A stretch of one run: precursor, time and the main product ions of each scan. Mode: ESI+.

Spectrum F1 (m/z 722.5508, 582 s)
mz	relative abundance
115.110	0.10
117.090	0.05
173.152	0.17
283.262	0.62
284.265	0.22
298.737	0.06
720.220	0.07
720.635	0.70
720.865	0.06
722.551	1.00

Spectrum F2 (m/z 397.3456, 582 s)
mz	relative abundance
103.054	0.07
105.033	0.10
134.082	0.06
144.094	0.06
157.097	0.06
226.948	0.06
378.298	0.07
395.298	0.07
395.369	0.14
397.345	1.00

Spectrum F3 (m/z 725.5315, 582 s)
mz	relative abundance
173.151	0.15
283.261	0.11
284.263	0.12
337.105	0.16
721.637	0.11
722.553	1.00
722.650	0.16
723.053	0.72
723.556	0.51
725.532	0.88

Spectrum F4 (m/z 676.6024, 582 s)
mz	relative abundance
283.261	0.33
284.265	0.17
307.259	0.07
337.104	0.54
338.107	0.09
361.230	0.06
365.134	1.00
366.135	0.24
674.546	0.05
676.608	0.29

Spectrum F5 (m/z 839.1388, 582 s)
mz	relative abundance
115.111	0.36
227.199	0.32
309.276	0.65
310.281	0.37
365.128	0.35
834.705	0.26
835.705	0.38
836.713	0.39
837.627	0.36
839.136	1.00

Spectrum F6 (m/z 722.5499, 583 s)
mz	relative abundance
115.109	0.06
173.152	0.07
233.174	0.03
283.262	0.33
284.264	0.07
381.109	0.03
714.032	0.05
714.538	0.05
720.633	0.20
722.551	1.00

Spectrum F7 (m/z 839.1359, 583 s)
mz	relative abundance
115.111	0.18
173.149	0.28
309.281	0.35
365.143	0.21
835.613	0.18
835.705	0.31
836.601	0.18
836.710	0.28
837.048	0.18
839.136	1.00

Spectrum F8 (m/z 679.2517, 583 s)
mz	relative abundance
283.263	0.17
284.264	0.04
337.103	0.55
338.107	0.14
361.240	0.02
365.134	1.00
366.139	0.27
367.137	0.03
676.602	0.12
677.605	0.09

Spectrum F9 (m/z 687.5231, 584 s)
mz	relative abundance
111.116	0.12
135.117	0.15
255.229	0.10
283.262	0.17
309.276	1.00
310.280	0.32
429.244	0.11
622.438	0.11
685.516	0.25
687.516	0.78

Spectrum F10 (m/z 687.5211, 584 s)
mz	relative abundance
283.258	0.10
309.277	1.00
310.277	0.38
379.303	0.06
401.231	0.07
429.273	0.12
683.529	0.12
685.389	0.09
685.504	0.12
687.518	0.96

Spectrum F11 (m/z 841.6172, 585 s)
mz	relative abundance
115.108	0.40
117.092	0.20
173.153	0.15
227.200	0.18
231.195	0.13
837.688	0.14
838.635	0.83
839.136	1.00
839.645	0.69
841.614	0.76

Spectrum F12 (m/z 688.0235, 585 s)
mz	relative abundance
133.088	0.08
255.229	0.10
283.263	0.08
284.264	0.08
309.277	1.00
310.283	0.39
365.141	0.08
685.490	0.16
686.507	0.15
688.019	0.84

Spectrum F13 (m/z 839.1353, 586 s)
mz	relative abundance
115.113	0.25
173.152	0.39
227.195	0.20
231.195	0.18
233.172	0.15
309.279	0.24
835.705	0.25
837.583	0.23
837.620	0.14
839.135	1.00

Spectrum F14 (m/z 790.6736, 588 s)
mz	relative abundance
123.113	0.07
195.178	0.07
309.276	0.74
310.281	0.21
311.288	0.06
446.309	0.06
461.299	0.07
788.565	0.08
788.663	0.12
790.676	1.00

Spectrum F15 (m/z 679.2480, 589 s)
mz	relative abundance
141.113	0.03
145.098	0.03
283.259	0.14
337.103	0.53
338.106	0.13
361.232	0.03
365.135	1.00
366.136	0.21
676.606	0.05
677.611	0.07

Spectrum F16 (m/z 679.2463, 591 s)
mz	relative abundance
141.111	0.04
283.261	0.08
284.264	0.04
337.104	0.48
338.108	0.18
365.135	1.00
366.137	0.21
676.607	0.08
677.532	0.03
677.610	0.07

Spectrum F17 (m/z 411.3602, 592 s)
mz	relative abundance
105.032	0.08
133.059	0.09
135.117	0.07
148.086	0.07
177.091	0.23
178.091	0.12
216.924	0.07
251.048	0.12
272.829	0.07
411.360	1.00

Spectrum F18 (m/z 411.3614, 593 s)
mz	relative abundance
105.035	0.06
107.080	0.05
177.089	0.14
178.102	0.06
189.829	0.06
221.225	0.06
273.025	0.06
395.325	0.09
409.229	0.05
411.360	1.00

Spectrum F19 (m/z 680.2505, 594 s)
mz	relative abundance
231.046	0.02
320.862	0.03
337.103	0.46
338.106	0.15
356.911	0.03
365.134	1.00
366.137	0.31
367.138	0.04
381.110	0.02
500.362	0.02

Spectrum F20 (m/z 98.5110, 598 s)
mz	relative abundance
90.007	1.00
91.002	0.52

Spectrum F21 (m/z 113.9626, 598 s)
mz	relative abundance
92.004	0.03
97.929	0.04
97.961	0.04
97.991	0.04
101.004	0.04
103.103	0.04
108.960	0.05
111.015	0.03
111.966	0.05
113.962	1.00

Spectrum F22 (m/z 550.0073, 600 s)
mz	relative abundance
115.959	0.15
133.968	0.10
337.106	0.09
526.992	1.00
527.490	0.27
527.989	0.10
538.496	0.77
539.001	0.21
539.498	0.23
540.010	0.14

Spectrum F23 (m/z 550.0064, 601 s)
mz	relative abundance
115.959	0.35
508.982	0.19
526.991	0.84
527.492	0.44
527.991	0.15
529.499	0.15
538.500	1.00
539.001	0.29
539.502	0.34
540.502	0.15

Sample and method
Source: Homo sapiens
Mass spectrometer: maXis
Material: skin swab
Project: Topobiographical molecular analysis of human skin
